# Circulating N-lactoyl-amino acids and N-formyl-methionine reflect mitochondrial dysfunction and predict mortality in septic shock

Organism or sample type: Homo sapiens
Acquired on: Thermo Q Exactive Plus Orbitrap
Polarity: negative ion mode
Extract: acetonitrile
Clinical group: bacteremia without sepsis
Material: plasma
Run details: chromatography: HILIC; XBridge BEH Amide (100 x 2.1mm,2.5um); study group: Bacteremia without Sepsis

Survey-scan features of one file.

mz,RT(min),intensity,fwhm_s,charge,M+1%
273.008,3.74,2.3e5,5,-,-
72.993,3.74,2.3e5,19,-,-
186.114,3.74,2.2e5,4,-,-
144.030,3.74,2.1e5,6,-,-
167.046,3.74,1.8e5,5,-,-
112.040,3.74,1.8e5,15,-,-
195.033,3.74,1.7e5,6,-,-
183.139,3.74,1.7e5,4,-,-
79.957,3.74,1.7e5,6,-,-
103.043,3.74,1.7e5,5,-,-
189.004,3.74,1.7e5,6,-,-
254.040,3.74,1.5e5,9,-,-
228.043,3.74,1.4e5,4,-,-
234.081,3.74,1.2e5,4,-,-
252.080,3.74,1.2e5,5,-,-
139.017,3.74,1.2e5,4,-,-
141.013,3.74,1.2e5,5,-,-
91.051,3.74,1.1e5,20,-,-
250.024,3.74,1.1e5,6,-,-
269.212,3.74,1.0e5,23,-,-
147.066,3.74,9.7e4,5,-,-
300.039,3.74,9.6e4,5,-,-
157.062,3.74,9.2e4,12,-,-
159.030,3.74,9.2e4,16,-,-
185.082,3.74,8.7e4,14,-,-
206.017,3.74,8.4e4,10,-,-
208.062,3.74,8.2e4,7,-,-
241.120,3.74,8.0e4,6,-,-
133.061,3.74,7.8e4,11,-,-
163.007,3.74,7.3e4,11,-,-
157.051,3.74,7.3e4,15,-,-
123.020,3.74,7.1e4,19,-,-
332.017,3.74,7.0e4,9,-,-
253.217,3.74,6.5e4,20,-,-
253.043,3.74,6.3e4,5,-,-
297.244,3.74,6.2e4,19,-,-
303.233,3.74,5.6e4,17,-,-
170.046,3.74,5.0e4,10,-,-
271.228,3.74,4.2e4,15,-,-
269.249,3.74,4.1e4,14,-,-
